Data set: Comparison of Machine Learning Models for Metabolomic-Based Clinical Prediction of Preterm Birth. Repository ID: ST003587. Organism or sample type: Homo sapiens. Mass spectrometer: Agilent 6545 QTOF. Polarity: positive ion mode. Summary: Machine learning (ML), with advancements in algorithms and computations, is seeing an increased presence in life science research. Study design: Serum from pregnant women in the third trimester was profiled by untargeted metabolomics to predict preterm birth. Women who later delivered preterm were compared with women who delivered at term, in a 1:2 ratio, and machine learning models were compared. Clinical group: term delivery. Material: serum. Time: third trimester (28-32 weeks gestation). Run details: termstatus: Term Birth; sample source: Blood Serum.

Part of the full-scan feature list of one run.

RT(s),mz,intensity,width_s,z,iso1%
601,246.623,4.7e3,4,2,23
601,437.210,1.2e3,4,-,-
601,276.122,8.3e2,4,-,-
602,491.312,1.3e3,10,-,-
602,498.255,1.0e3,4,-,-
602,629.897,1.6e3,10,-,-
602,269.208,1.5e3,6,-,-
602,488.333,1.4e3,11,-,-
602,608.386,8.6e2,12,-,-
602,277.215,6.4e2,4,-,-
603,69.994,4.5e3,20,-,-
603,505.309,9.2e2,5,3,56
603,429.141,8.0e2,2,-,-
603,305.208,7.3e2,9,-,-
603,92.504,6.4e2,20,-,-
603,607.383,3.8e3,13,2,58
603,604.905,1.4e3,13,2,59
603,343.223,1.4e3,6,1,26
603,327.192,1.2e3,4,-,-
603,313.234,9.0e2,5,-,-
603,359.218,7.4e2,8,-,-
603,235.167,6.6e2,3,-,-
603,329.207,4.1e3,2,1,19
603,465.819,2.2e3,13,2,52
603,331.222,7.9e2,4,-,-
604,539.317,3.7e3,5,1,26
604,140.067,2.8e3,2,-,-
604,467.259,2.8e3,3,1,21
604,457.305,9.1e2,13,-,-
604,279.194,9.6e2,3,-,-
604,494.288,8.8e2,2,2,49
604,674.502,8.4e2,10,1,41
604,603.297,3.0e3,8,-,-
604,597.279,1.1e3,9,-,-
604,830.549,6.4e2,2,-,-
605,534.292,1.8e3,7,1,43
605,800.481,1.1e3,6,-,-
605,808.473,1.1e3,6,1,38
605,524.298,4.0e3,5,2,53
605,526.302,2.2e3,5,1,21
605,587.310,1.5e3,7,1,20
605,797.473,9.1e2,5,-,-
605,429.742,7.3e2,3,-,-
606,296.145,1.5e3,6,-,-
606,913.604,1.3e3,7,1,46
606,771.964,1.3e3,4,2,80
606,805.466,8.7e2,4,2,98
606,356.526,8.1e2,6,-,-
606,581.294,7.6e2,7,-,-
606,298.645,7.6e2,6,-,-
606,313.670,6.5e2,9,-,-
606,523.297,1.6e3,5,2,46
606,277.630,8.5e2,7,-,-
606,297.146,4.7e3,7,2,35
606,276.633,2.0e3,7,2,41
606,799.979,1.5e3,5,1,33
606,796.971,1.2e3,4,1,47
606,459.246,1.2e3,6,-,-
606,526.803,9.5e2,5,2,49
606,591.260,6.8e2,5,-,-
607,269.643,9.1e2,7,-,-
607,280.170,8.1e2,7,2,55
607,580.290,2.9e3,7,-,-
607,268.649,2.4e3,8,-,-
607,295.642,1.6e3,7,1,30
607,522.795,1.5e3,5,-,-
607,521.329,1.4e3,6,-,-
607,275.633,7.1e2,7,-,-
607,598.267,6.6e2,7,-,-
607,298.144,2.2e3,7,-,-
607,540.318,2.1e3,4,2,50
608,790.994,1.4e3,4,2,96
608,618.245,7.2e2,9,-,-
608,445.311,1.2e3,7,-,-
608,595.255,9.8e2,8,-,-
608,808.975,8.7e2,6,-,-
608,583.393,9.8e2,16,-,-
609,292.654,2.4e3,7,2,36
609,98.984,1.7e3,5,-,-
610,267.171,4.0e3,4,-,-
610,585.370,3.9e3,15,2,54
610,654.295,7.3e2,8,-,-
610,574.379,6.4e2,11,-,-
610,869.578,1.6e3,11,1,42
610,604.300,6.4e2,9,-,-
611,582.892,1.7e3,15,-,-
611,476.292,7.1e2,11,-,-
611,140.067,2.7e3,5,-,-
612,443.806,2.1e3,10,1,19
613,393.187,1.1e3,4,-,-
613,475.959,9.8e2,10,-,-
613,435.293,8.2e2,10,2,52
613,630.476,7.3e2,11,-,-
613,280.654,2.0e3,5,-,-
613,349.161,1.4e3,4,1,22
613,552.364,8.9e2,12,2,54
613,61.007,6.7e2,13,-,-
614,544.336,3.3e3,5,1,22
614,702.443,8.6e2,13,-,-
614,361.161,6.7e2,4,-,-
614,663.457,2.2e3,3,1,46
614,303.230,1.4e3,6,-,-
614,444.307,9.4e2,13,-,-
615,560.879,2.2e3,12,2,66
615,319.223,1.9e3,7,1,22
615,359.196,9.4e2,4,-,-
615,677.952,6.7e2,13,-,-
616,680.932,9.3e2,12,-,-
616,422.294,7.9e2,11,-,-
616,461.618,6.5e2,13,3,47
617,424.772,2.5e3,11,2,30
617,421.793,1.6e3,10,-,-
618,542.346,1.3e3,14,-,-
618,680.430,1.2e3,13,1,35
618,293.207,1.0e3,8,-,-
618,140.951,1.3e3,68,-,-
618,709.468,6.5e2,3,-,-
618,538.866,2.8e3,11,2,53
618,125.986,2.4e3,66,-,-
618,825.552,2.3e3,11,1,37
618,204.138,2.2e3,4,1,17
618,530.353,9.5e2,12,-,-
619,243.135,9.8e2,6,-,-
619,89.507,9.7e2,15,-,-
619,214.216,7.4e2,4,-,-
619,372.272,7.7e2,3,-,-
619,68.993,7.0e2,19,-,-
620,658.417,2.1e3,13,2,72
620,665.442,1.1e3,4,1,30
620,271.166,8.4e2,5,-,-
620,203.599,8.2e2,4,-,-
620,541.845,3.7e3,13,1,12
620,141.958,7.3e2,46,-,-
620,69.994,4.7e3,112,-,-
620,591.406,3.3e3,9,-,-
620,259.630,1.2e3,4,2,29
621,502.288,1.2e3,4,1,31
621,438.296,4.2e3,4,1,24
621,621.416,1.7e3,4,1,33
621,238.626,8.7e2,4,-,-
622,84.960,1.5e3,68,-,-
622,460.278,1.2e3,4,-,-
622,178.088,1.2e3,3,2,36
622,592.409,9.5e2,9,-,-
622,461.283,9.7e2,13,-,-
622,655.939,1.1e3,12,2,59
623,194.593,4.2e3,4,2,20
623,577.391,3.0e3,4,1,24
623,263.197,1.1e3,20,-,-
623,572.435,8.9e2,5,1,34
623,224.093,6.8e2,3,-,-
623,333.166,9.3e2,4,-,-
623,354.263,6.3e2,4,-,-
623,402.258,3.1e3,13,-,-
624,249.184,1.9e3,3,-,-
624,399.174,1.3e3,4,-,-
624,345.237,7.0e2,4,-,-
624,416.164,6.8e2,3,-,-
624,434.753,6.8e2,3,2,46
624,528.409,1.4e3,4,1,30
625,531.351,4.5e3,3,1,22
625,285.152,2.6e3,4,2,29
625,513.340,1.4e3,3,1,27
625,402.759,1.4e3,14,-,-
625,575.316,8.5e2,4,-,-
625,576.408,1.6e3,3,-,-
625,285.203,1.0e3,4,-,-
625,569.299,1.0e3,4,1,36
625,365.134,7.5e2,5,-,-
625,776.570,6.3e2,10,-,-
625,548.377,3.7e3,3,1,28
625,140.068,2.9e3,5,-,-
625,516.853,2.7e3,14,2,56
625,484.382,1.8e3,4,1,22
625,290.638,1.1e3,6,2,31
625,508.337,1.1e3,14,-,-
625,606.306,9.3e2,6,1,34
626,781.526,3.2e3,10,1,38
626,288.640,7.5e2,5,-,-
626,289.640,2.7e3,5,2,33
626,440.356,1.7e3,4,1,23
626,629.313,1.0e3,4,-,-
626,612.322,9.8e2,5,1,40
626,623.296,7.1e2,6,-,-
627,104.106,2.3e3,5,-,-
627,504.343,2.2e3,7,1,31
627,633.926,1.2e3,13,2,69
627,247.226,1.1e3,4,-,-
627,393.187,8.9e2,4,-,-
627,329.171,7.8e2,3,-,-
627,636.404,2.9e3,13,2,59
627,341.208,1.3e3,5,1,25
627,308.278,1.1e3,4,-,-
627,281.656,7.0e2,7,-,-
627,533.148,1.5e3,3,-,-
627,396.330,1.1e3,4,-,-
627,291.252,9.5e2,4,-,-
627,336.310,7.3e2,4,-,-
628,451.228,1.3e3,3,-,-
628,317.208,1.3e3,6,-,-
628,260.657,1.2e3,7,2,32
628,502.325,9.4e2,5,1,32
628,480.343,2.6e3,6,1,23
628,352.304,8.5e2,5,-,-
628,335.278,6.9e2,4,-,-
629,545.379,1.3e3,3,1,33
630,57.069,9.8e2,4,-,-
630,509.981,6.4e2,15,3,95
630,476.320,3.9e3,3,1,22
630,459.293,2.8e3,3,1,25
630,249.124,1.7e3,4,2,33
630,199.093,1.2e3,4,-,-
630,503.257,8.0e2,3,-,-
630,315.134,3.8e3,4,1,18
630,161.096,3.1e3,4,-,-
630,575.332,2.4e3,3,1,36
630,277.179,1.3e3,4,-,-
630,486.327,8.6e2,12,-,-
630,178.580,8.1e2,3,-,-
631,494.840,2.7e3,13,2,56
631,611.913,1.6e3,13,1,27
631,259.063,6.5e2,4,-,-
631,203.106,1.2e3,4,-,-
631,614.391,4.2e3,12,2,59
631,371.217,8.7e2,5,-,-
632,547.380,1.9e3,8,-,-
633,497.820,3.4e3,13,2,38
633,732.544,6.5e2,10,-,-
633,731.464,6.3e2,13,2,71
633,380.245,1.3e3,10,2,36
633,612.415,1.0e3,13,-,-
633,495.306,7.8e2,16,3,99
634,737.500,3.7e3,10,-,-
634,389.228,8.3e2,5,-,-
635,345.202,2.5e3,4,1,19
635,738.503,1.2e3,10,-,-
636,537.337,7.1e2,4,-,-
636,415.301,7.5e2,6,-,-
636,341.207,1.6e3,9,-,-
636,480.631,9.0e2,12,3,89
637,493.311,7.6e2,3,-,-
638,592.378,4.5e3,13,2,62
638,124.964,1.1e3,111,-,-
638,709.953,6.3e2,12,2,57
638,365.134,3.8e3,7,1,18
638,475.806,3.6e3,11,-,-
638,472.827,2.5e3,12,2,59
638,401.264,8.5e2,7,-,-
638,927.619,6.5e2,11,-,-
638,449.285,6.3e2,4,-,-
638,589.900,2.0e3,13,2,70
638,317.208,1.6e3,5,1,20
638,405.259,6.3e2,4,-,-
639,399.197,2.2e3,4,1,23
639,101.950,1.4e3,70,-,-
639,709.450,8.1e2,14,-,-
639,361.233,8.0e2,4,-,-
639,236.164,1.4e3,4,-,-
639,91.007,1.2e3,99,-,-
640,399.249,4.1e3,3,1,17
640,178.580,3.4e3,4,2,19
640,464.312,1.7e3,7,2,29
640,199.093,1.6e3,4,-,-
640,593.381,1.0e3,15,-,-
640,262.143,1.4e3,4,-,-
640,444.306,8.3e2,3,1,33
640,323.196,6.9e2,4,-,-
640,559.372,6.6e2,12,-,-
640,161.096,7.6e2,4,-,-
641,465.955,8.3e2,13,-,-
641,321.132,7.0e2,4,-,-
641,694.477,9.2e2,11,-,-
642,91.504,3.7e3,139,-,-
642,687.438,1.3e3,12,2,69
642,567.887,2.2e3,12,-,-
642,142.976,1.1e3,50,-,-
643,693.474,3.1e3,9,-,-
643,283.223,1.6e3,6,-,-
643,454.294,7.8e2,12,-,-
643,138.980,7.0e2,108,-,-
644,568.388,1.2e3,13,-,-
644,510.353,1.1e3,6,-,-
644,570.866,3.2e3,13,2,35
644,311.197,7.1e2,9,-,-
644,684.960,6.8e2,13,-,-
644,442.300,6.7e2,13,-,-
645,883.594,9.8e2,11,1,43
645,450.814,2.3e3,11,-,-
646,373.233,1.5e3,4,1,24
646,371.275,1.0e3,16,-,-
647,327.249,1.6e3,11,-,-
647,331.186,1.2e3,4,-,-
647,451.315,1.1e3,12,-,-
647,665.425,1.8e3,13,2,68
647,508.374,1.4e3,6,1,30
648,281.171,1.7e3,5,-,-
648,335.124,1.2e3,4,-,-
648,662.947,9.0e2,13,2,69
649,567.348,1.1e3,5,1,39
649,367.186,9.6e2,7,-,-
649,546.375,1.5e3,14,2,37
649,451.280,6.2e2,11,3,75
650,545.874,2.3e3,13,1,25
651,549.355,1.0e3,14,-,-
651,295.166,2.4e3,4,1,19
651,514.653,7.0e2,11,3,73
652,409.197,2.4e3,4,1,27
653,431.278,3.9e3,12,1,14
653,643.412,2.3e3,14,2,64
653,649.448,1.6e3,10,-,-
653,537.360,6.7e2,15,-,-
653,428.801,1.2e3,11,2,49
654,431.780,1.7e3,11,-,-
654,640.934,1.2e3,14,-,-
654,314.304,9.4e2,3,-,-
654,526.840,2.6e3,14,2,37
655,345.238,2.4e3,5,1,20
655,292.232,1.8e3,4,-,-
655,839.568,1.4e3,10,-,-
655,269.247,1.0e3,3,-,-
655,343.223,2.4e3,6,1,18
655,331.187,1.6e3,4,1,18
655,641.435,9.3e2,12,-,-
655,239.131,7.3e2,4,-,-
655,695.396,7.5e2,2,-,-
655,298.130,6.4e2,6,-,-
656,339.156,3.2e3,4,1,13
656,70.991,1.8e3,109,-,-
656,329.207,1.1e3,4,-,-
656,523.861,2.4e3,13,1,18
656,465.244,1.5e3,4,1,26
656,369.127,1.1e3,2,-,-
657,325.218,1.1e3,5,-,-
657,383.202,6.6e2,3,-,-
657,57.069,9.5e2,6,-,-
658,411.092,1.9e3,4,1,30
658,618.921,1.3e3,14,1,29
658,205.086,1.4e3,4,-,-
658,363.110,1.1e3,4,-,-
659,409.197,1.8e3,6,1,23
659,524.362,1.2e3,13,-,-
659,179.570,1.2e3,4,-,-
659,200.083,9.6e2,5,-,-
659,317.114,7.6e2,5,-,-
660,619.422,8.9e2,13,-,-
660,635.431,6.5e2,4,-,-
660,621.900,1.8e3,14,2,41
661,409.265,2.0e3,11,-,-
661,591.405,9.7e2,4,1,33
661,621.399,2.7e3,12,-,-
661,795.542,1.3e3,11,-,-
662,504.827,2.3e3,12,2,33
662,409.767,9.7e2,10,-,-
662,354.263,7.0e2,5,-,-
662,547.379,1.7e3,4,1,28
662,485.303,7.3e2,15,-,-
663,501.848,2.3e3,11,1,18
663,353.207,2.2e3,3,1,22
663,542.423,6.5e2,4,-,-
664,504.326,4.8e3,12,-,-
664,503.353,2.7e3,4,-,-
664,498.398,8.7e2,4,-,-
664,605.421,8.6e2,9,-,-
665,502.349,1.1e3,12,-,-
666,331.223,2.2e3,6,1,24
666,599.887,1.7e3,13,2,39
666,454.372,6.6e2,4,-,-
666,459.327,3.4e3,5,1,26
666,596.907,1.4e3,12,2,68
666,92.503,7.1e2,29,-,-
667,599.386,2.8e3,13,1,25
668,297.239,1.3e3,11,-,-
669,186.583,9.9e2,4,-,-
669,694.446,8.2e2,13,-,-
669,182.961,9.1e2,101,-,-
670,373.233,2.0e3,4,1,22
670,157.083,1.3e3,78,-,-
670,694.947,6.3e2,15,2,47
671,751.515,1.3e3,9,1,36
672,480.336,9.3e2,9,2,34
672,260.638,7.7e2,5,-,-
672,577.372,3.2e3,12,2,57
672,361.176,1.6e3,6,1,20
673,482.814,1.8e3,12,-,-
673,479.835,1.5e3,13,1,21
674,545.306,8.3e2,3,-,-
675,581.364,7.5e2,7,-,-
675,672.433,1.0e3,13,1,36
675,575.396,8.7e2,13,-,-
675,301.213,6.9e2,9,-,-
675,309.181,6.8e2,5,-,-
675,277.215,6.7e2,6,-,-
676,299.197,1.2e3,4,-,-
676,373.233,2.2e3,5,1,23
677,349.175,1.4e3,4,-,-
677,574.894,1.4e3,13,-,-
678,391.186,9.2e2,11,-,-
678,672.934,7.8e2,13,-,-
679,385.168,6.8e2,4,-,-
679,439.188,1.3e3,4,1,27
